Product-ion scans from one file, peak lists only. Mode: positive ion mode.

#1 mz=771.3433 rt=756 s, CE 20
Peak m/z  int
80.9441  2
127.0830  2
155.0779  3
175.0306  2
204.0831  2
263.1365  13
389.1412  2
400.1949  1
461.1317  2
466.2279  3
640.2758  6
640.7768  5
641.2693  1
716.6804  3
717.0138  2
717.3492  2
762.8388  1
771.3419  100

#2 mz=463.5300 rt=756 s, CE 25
Peak m/z  int
60.0446  74
70.0650  8
72.0807  8
86.0965  18
102.0550  28
112.0868  9
117.0660  28
145.0608  44
175.1189  40
274.1033  10
388.2302  19
394.1499  13
408.1478  12
445.2516  85
446.2550  18
458.6707  19
459.1738  10
463.5297  100

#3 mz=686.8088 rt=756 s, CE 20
Peak m/z  int
175.0340  1
175.1191  2
445.2510  3
468.1344  2
556.2834  1
645.3328  1
678.7917  2
686.8080  100

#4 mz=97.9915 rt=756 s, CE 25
Peak m/z  int
55.9346  13
56.9650  100
72.9373  7

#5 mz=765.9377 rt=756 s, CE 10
Peak m/z  int
148.3646  5
148.3863  5
148.4001  2
148.4133  2
178.2280  1
765.9370  100

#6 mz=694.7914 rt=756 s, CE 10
Peak m/z  int
694.7905  100

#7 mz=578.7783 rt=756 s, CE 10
Peak m/z  int
215.1389  7
230.1136  20
344.1814  26
345.1403  5
429.2712  7
457.2654  100
458.2680  19
578.7791  5

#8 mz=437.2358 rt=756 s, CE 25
Peak m/z  int
437.2356  100

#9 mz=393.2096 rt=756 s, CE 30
Peak m/z  int
80.9470  1
86.0957  1
135.0021  1
149.0227  2
150.0259  1
175.0336  2
393.2094  100

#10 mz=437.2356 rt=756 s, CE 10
Peak m/z  int
437.2355  100

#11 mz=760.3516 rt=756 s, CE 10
Peak m/z  int
760.3508  100

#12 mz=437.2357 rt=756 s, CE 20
Peak m/z  int
437.2355  100

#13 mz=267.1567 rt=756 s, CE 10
Peak m/z  int
95.0854  1
113.9636  1
202.8956  1
203.9030  1
220.9062  2
225.9117  1
226.0160  1
243.9222  2
243.9665  1
244.0268  1
249.1850  1
267.1567  100

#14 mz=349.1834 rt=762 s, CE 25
Peak m/z  int
220.9055  1
257.8766  2
285.8713  2
302.8554  1
308.8077  1
308.8689  2
325.8101  2
325.8708  1
326.8795  1
343.8211  1
349.1833  100

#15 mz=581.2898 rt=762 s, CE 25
Peak m/z  int
84.0800  7
86.0960  2
129.1015  47
246.1556  6
324.6653  9
325.1667  3
369.1766  5
389.1869  4
454.2658  3
464.2500  5
482.2605  12
501.2647  5
501.5986  4
557.6103  5
557.9448  2
569.2931  3
575.6178  2
581.2894  100

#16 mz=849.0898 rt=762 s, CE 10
Peak m/z  int
274.0895  2
752.0569  36
752.3911  43
752.7255  25
753.0595  9
753.3944  2
849.0890  100

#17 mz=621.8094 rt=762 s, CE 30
Peak m/z  int
70.0633  65
110.0696  13
127.0849  11
143.1164  20
155.0800  42
298.1500  9
379.6759  20
411.1922  8
415.1948  14
456.7134  16
457.2149  8
459.7186  100
460.2201  39
464.2134  8
492.2315  10
510.2303  19
536.7565  52
537.2577  26

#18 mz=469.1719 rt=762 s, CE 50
Peak m/z  int
123.0553  100
124.0586  4
169.0607  23
241.0970  5

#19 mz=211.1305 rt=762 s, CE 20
Peak m/z  int
56.9648  1
70.0652  2
80.9479  1
84.9597  2
86.0964  1
88.9527  2
89.0598  1
102.9702  1
106.9631  1
114.9715  1
134.0964  2
146.9969  1
147.9897  1
151.1118  1
165.0069  1
183.0177  1
193.0860  1
211.1306  100

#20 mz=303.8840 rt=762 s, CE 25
Peak m/z  int
208.8831  25
226.8936  100
237.9084  7
249.9097  5
257.8764  5
280.8677  19

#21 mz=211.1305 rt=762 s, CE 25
Peak m/z  int
56.9647  3
70.0650  6
80.9477  1
84.9596  5
86.0963  3
88.9525  7
89.0596  1
102.9702  1
106.9630  2
114.9714  2
124.9736  1
134.0964  4
146.9965  1
151.1117  3
165.0069  3
183.0175  2
183.1491  1
211.1305  100

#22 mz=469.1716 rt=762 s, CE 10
Peak m/z  int
169.0606  18
170.0639  1
332.9477  1
407.1709  2
469.1712  100

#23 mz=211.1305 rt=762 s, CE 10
Peak m/z  int
129.9790  1
134.0964  1
147.9897  2
188.0228  1
193.1225  1
195.1226  1
211.1306  100

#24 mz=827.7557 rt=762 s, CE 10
Peak m/z  int
827.7553  29
827.9218  79
828.0887  100

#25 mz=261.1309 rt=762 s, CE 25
Peak m/z  int
237.9083  2
261.1308  100

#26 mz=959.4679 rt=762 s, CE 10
Peak m/z  int
457.2044  1
471.2192  1
553.2621  1
570.2882  12
571.2907  1
603.2989  1
699.3308  7
700.3338  1
731.3566  1
811.3469  1
828.3732  8
829.3753  2
941.4561  1
959.4671  100

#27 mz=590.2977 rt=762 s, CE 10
Peak m/z  int
166.0534  10
277.0854  1
295.0960  4
439.7398  1
481.1598  2
496.2818  2
496.7829  1
539.7982  4
540.2997  2
540.8020  1
569.3003  1
584.2945  5
584.6288  5
584.9629  3
585.2956  1
590.2977  100

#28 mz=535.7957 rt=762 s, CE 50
Peak m/z  int
70.0654  100
72.0811  17
74.0603  8
84.0447  42
86.0967  41
101.0712  26
128.1072  9
129.0661  8
130.0501  59
147.0766  46
173.1286  67
183.1493  35
186.0874  7
201.1235  17
211.1442  9
240.1344  13
258.1449  8
260.1606  9

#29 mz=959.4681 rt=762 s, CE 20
Peak m/z  int
214.1189  12
243.1091  11
357.1769  18
358.1355  13
454.1930  14
457.2040  48
471.2192  45
472.1998  11
525.2664  13
542.2932  27
553.2615  28
570.2881  100
571.2916  13
586.2453  13
682.3039  15
699.3305  32
828.3727  19
959.4675  11

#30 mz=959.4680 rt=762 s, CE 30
Peak m/z  int
72.0812  37
86.0969  86
101.0713  89
186.1240  48
214.1189  69
226.0826  36
229.1185  60
243.1091  78
244.0931  100
325.1509  36
341.1093  35
342.1775  30
357.1770  61
358.1363  97
454.1928  40
457.2039  51
471.2195  60
525.2667  29

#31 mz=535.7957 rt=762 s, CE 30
Peak m/z  int
70.0654  46
84.0447  9
86.0967  10
101.0712  9
130.0500  44
147.0766  100
148.0799  4
173.1286  52
183.1493  21
186.0875  5
201.1235  19
211.1442  18
258.1447  5
260.1606  12
357.2132  49
358.2165  8
440.2503  5
511.2872  6

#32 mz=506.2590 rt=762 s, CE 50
Peak m/z  int
60.0447  12
70.0654  7
86.0967  83
87.0556  16
102.0552  10
110.0715  87
128.1072  9
136.0871  8
167.0928  10
173.0922  7
173.1286  100
174.1321  8
195.0877  11
201.1234  20
223.1553  9
224.1143  9
252.1091  18
337.1979  8

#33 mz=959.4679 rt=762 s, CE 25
Peak m/z  int
86.0969  32
101.0714  39
214.1189  56
229.1185  32
243.1091  52
244.0931  46
325.1508  29
342.1774  30
343.1612  32
357.1770  56
358.1365  70
454.1930  48
457.2040  91
471.2193  100
525.2668  41
542.2932  38
553.2613  29
570.2881  85

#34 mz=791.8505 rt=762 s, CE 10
Peak m/z  int
791.8500  100

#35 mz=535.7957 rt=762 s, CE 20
Peak m/z  int
70.0654  13
86.0967  4
130.0501  17
147.0766  100
148.0799  4
173.1286  17
183.1494  6
201.1235  16
211.1443  6
260.1606  5
357.2132  66
358.2166  10
440.2499  5
511.2871  7

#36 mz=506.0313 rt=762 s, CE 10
Peak m/z  int
148.3792  2
148.4001  2
506.0314  100

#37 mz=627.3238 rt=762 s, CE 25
Peak m/z  int
84.0811  8
86.0968  7
129.1025  29
240.1345  18
246.1562  8
332.6637  13
335.2084  6
353.2183  8
397.1884  7
595.2858  10
595.7873  6
611.3239  20
611.5747  31
611.8250  17
612.0756  9
615.8467  6
623.3209  5
627.3233  100

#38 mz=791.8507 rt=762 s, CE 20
Peak m/z  int
120.0810  6
129.1025  44
226.1188  4
240.1345  6
244.1293  6
258.1449  4
281.1132  8
355.1615  3
373.1718  4
409.2080  9
538.2510  4
585.2518  4
725.3307  6
725.8326  4
759.8509  7
760.3516  4
782.8442  3
791.8500  100

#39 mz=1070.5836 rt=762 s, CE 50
Peak m/z  int
70.0656  90
72.0813  33
74.0606  10
84.0449  30
86.0969  100
101.0714  27
128.1073  11
129.0662  14
130.0502  28
147.0768  27
155.1184  15
173.1288  87
181.0977  10
183.1495  29
185.1289  9
201.1238  24
212.1396  9
240.1346  18

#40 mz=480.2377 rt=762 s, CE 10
Peak m/z  int
86.0966  39
102.0551  4
132.1021  100
133.1053  5
243.1340  23
259.0925  6
261.1445  40
262.1477  4
372.1766  21
390.1871  99
391.1904  16
414.6902  5
471.7263  4
480.2388  12

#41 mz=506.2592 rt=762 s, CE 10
Peak m/z  int
86.0966  2
116.0706  1
134.0448  2
173.1284  7
201.1235  18
202.1268  1
247.1285  1
272.1605  5
401.2030  5
406.2009  1
441.2084  2
484.6982  5
485.1991  2
496.2765  1
498.2305  11
499.2330  2
506.2583  100

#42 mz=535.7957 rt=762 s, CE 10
Peak m/z  int
147.0766  81
201.1236  5
357.2132  100
358.2165  16
458.2609  8
511.2871  4
529.2980  13
535.7955  66

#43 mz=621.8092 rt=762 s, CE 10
Peak m/z  int
536.7557  4
537.2572  1
621.8085  100

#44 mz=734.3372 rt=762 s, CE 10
Peak m/z  int
734.3365  100

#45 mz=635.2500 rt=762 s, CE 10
Peak m/z  int
635.2493  100

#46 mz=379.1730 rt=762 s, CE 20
Peak m/z  int
287.2363  2
379.1727  100

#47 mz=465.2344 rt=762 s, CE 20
Peak m/z  int
86.0965  36
203.1390  58
235.1076  27
263.1025  100
264.1062  10
376.1866  20
419.0535  7
465.2319  8

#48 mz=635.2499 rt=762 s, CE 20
Peak m/z  int
415.2535  1
439.2111  1
635.2492  100

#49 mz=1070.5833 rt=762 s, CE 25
Peak m/z  int
147.0767  24
211.1444  14
260.1608  10
329.1821  10
357.2133  100
422.2386  8
440.2504  15
458.2618  7
467.2611  12
485.2726  7
493.2761  7
511.2872  23
514.2627  9
568.3081  10
603.3460  14
678.3555  9
696.3672  20
714.3774  15

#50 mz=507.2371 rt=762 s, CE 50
Peak m/z  int
70.0643  100
110.0705  27
127.0859  22
185.0915  8
213.0864  12
263.1385  6

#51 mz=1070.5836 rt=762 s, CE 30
Peak m/z  int
70.0657  14
86.0970  18
147.0769  65
173.1289  14
183.1495  30
201.1238  22
211.1445  38
240.1346  18
257.1248  14
258.1453  20
260.1607  29
327.1665  15
329.1822  20
357.2134  100
422.2393  16
440.2505  18
467.2615  14
511.2873  22

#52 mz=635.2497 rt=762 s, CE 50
Peak m/z  int
151.0340  21
195.0602  30
221.0759  9
237.0708  9
239.0863  71
243.1201  21
265.1020  30
283.1126  32
287.1462  26
309.1282  22
327.1389  10
371.1650  17
415.1910  9
437.2353  100
438.2391  9
459.2173  24
479.2459  14
635.2493  30

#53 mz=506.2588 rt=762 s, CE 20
Peak m/z  int
86.0967  14
173.1286  100
174.1320  7
201.0872  14
201.1235  83
202.1270  7
272.1605  27
314.1710  5
365.1932  4
383.1927  5
401.2032  18
441.2094  5
498.2304  37
499.2334  7

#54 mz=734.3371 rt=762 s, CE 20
Peak m/z  int
86.0965  3
129.1025  49
166.0861  2
184.0734  3
226.1187  4
240.1344  8
244.1291  5
258.1450  4
294.1812  12
355.1610  4
373.1720  4
423.2245  4
536.3080  2
585.2490  3
702.3379  6
702.8390  4
725.3311  3
734.3365  100

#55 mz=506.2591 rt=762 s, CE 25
Peak m/z  int
86.0968  16
173.1287  100
174.1320  7
201.0872  14
201.1235  55
202.1271  5
252.1093  6
272.1606  17
365.1933  6
384.1878  4
401.2032  8
498.2306  20
499.2329  4

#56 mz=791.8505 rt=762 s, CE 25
Peak m/z  int
84.0811  9
86.0968  7
120.0811  13
129.1025  100
130.1058  4
226.1189  12
240.1345  17
244.1294  12
258.1452  6
281.1134  13
355.1614  5
409.2081  14
538.2505  5
725.3313  4
759.8508  5
791.8501  22

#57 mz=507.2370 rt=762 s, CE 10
Peak m/z  int
70.0641  1
127.0854  5
155.0804  8
507.2368  100

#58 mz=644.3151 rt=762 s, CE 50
Peak m/z  int
56.0499  29
70.0655  68
74.0240  54
75.0267  22
84.0448  56
84.0812  17
86.0968  38
102.0553  41
110.0716  100
166.0533  62
178.1340  21
183.1493  23
213.0872  82
223.1553  21
234.1238  28
251.1504  67
267.1091  18
380.1928  29

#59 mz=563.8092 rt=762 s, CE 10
Peak m/z  int
563.8089  85
564.0593  100

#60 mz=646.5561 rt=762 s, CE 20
Peak m/z  int
204.0844  4
249.1576  6
274.0901  6
533.2681  26
533.5185  22
533.7693  17
534.0202  5
573.7815  78
574.0321  100
574.2828  59
574.5333  24
574.7836  8
642.0531  6
642.3020  6
642.9973  14
643.3303  16
643.6646  6
646.5556  54

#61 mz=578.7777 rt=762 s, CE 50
Peak m/z  int
57.0702  7
70.0655  100
71.0859  8
84.0446  6
84.0811  7
86.0968  20
87.0555  6
95.0858  8
101.0712  9
102.0551  6
110.0714  8
129.1024  6
133.0609  6
155.0818  12
187.1443  73
213.0870  9
215.1393  23
230.1136  20

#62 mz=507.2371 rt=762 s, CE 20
Peak m/z  int
70.0641  29
127.0856  100
128.0888  6
155.0806  60
213.0862  6
263.1383  22
312.1549  8
455.8785  5
488.2297  6
488.5640  5
507.2370  10

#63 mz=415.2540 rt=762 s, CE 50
Peak m/z  int
56.9629  4
60.0790  8
70.0635  14
80.9462  11
84.9580  10
86.0946  5
87.0422  6
89.0581  100
90.9748  6
110.0697  7
126.0231  18
133.0844  6
166.1327  12
185.0969  19
192.9092  7
210.9200  6
225.1008  8
313.2047  5

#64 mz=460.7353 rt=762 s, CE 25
Peak m/z  int
60.0443  8
70.0653  75
120.0807  6
178.2298  7
263.1390  100
264.1426  14
350.1704  7
378.1953  7
392.8159  8
396.8332  6
397.7995  11
410.8262  8
415.8071  10
419.7474  12
420.7548  6
424.7892  6
437.7513  23
442.7990  6

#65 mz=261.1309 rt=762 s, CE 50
Peak m/z  int
56.9648  96
84.9597  100
91.0541  10
93.0573  21
102.9703  26
111.8920  18
115.0066  18
120.9808  13
129.9024  36
133.0172  21
147.9130  44
159.0328  13
165.9235  54
175.9079  11
177.0435  18
181.9185  10
183.9341  22
261.1311  15

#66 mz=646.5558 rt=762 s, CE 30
Peak m/z  int
86.0937  11
91.0362  11
126.0524  23
136.0731  46
138.0523  15
144.0630  17
186.0737  35
204.0842  26
249.1578  39
274.0907  10
277.1526  9
575.9549  9
618.6400  12
618.9750  12
642.9959  91
643.3305  100
643.6645  58
643.9986  18

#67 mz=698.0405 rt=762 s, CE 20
Peak m/z  int
101.0680  1
126.0520  2
136.0727  1
138.0521  2
144.0628  2
186.0734  7
204.0841  9
249.1574  3
277.1527  2
445.7218  2
547.2601  2
605.9900  2
606.3235  2
630.3468  21
630.6811  22
631.0151  11
631.3495  5
698.0402  100

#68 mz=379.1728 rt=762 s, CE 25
Peak m/z  int
72.0806  1
269.2260  2
287.2367  3
379.1726  100

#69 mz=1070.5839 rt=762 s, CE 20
Peak m/z  int
357.2133  100
440.2506  11
467.2618  9
485.2717  19
511.2874  23
514.2618  13
529.2977  12
542.2930  25
568.3099  10
603.3456  20
613.3299  20
678.3577  13
679.3409  11
696.3669  68
697.3546  18
714.3777  78
715.3809  13
1070.5833  19

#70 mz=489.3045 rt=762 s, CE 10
Peak m/z  int
488.4792  1
488.5636  5
488.6941  1
488.7794  1
488.8967  3
489.3043  100
489.4674  2
489.7217  2

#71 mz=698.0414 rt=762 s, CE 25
Peak m/z  int
101.0680  14
126.0521  27
136.0729  20
138.0521  20
144.0627  20
168.0628  10
186.0736  49
204.0842  49
249.1575  35
277.1526  15
445.7205  18
538.6317  9
605.9909  9
630.3469  99
630.6811  100
631.0154  52
631.3497  21
698.0403  75

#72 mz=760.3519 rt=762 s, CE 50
Peak m/z  int
70.0635  100
110.0697  38
127.0851  38
155.0801  12
209.1020  5
213.0857  9
263.1379  6
310.1386  5
350.1450  5
352.1243  5

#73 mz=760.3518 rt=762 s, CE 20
Peak m/z  int
70.0629  5
127.0845  12
155.0795  12
184.0714  3
263.1373  44
264.1408  5
310.1382  2
367.1598  6
400.1967  4
438.2333  4
466.2285  22
467.2314  4
577.2738  2
629.2850  6
629.7865  3
760.3512  100

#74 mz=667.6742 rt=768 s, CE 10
Peak m/z  int
667.6738  100
668.0079  98

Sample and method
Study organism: Homo sapiens
Data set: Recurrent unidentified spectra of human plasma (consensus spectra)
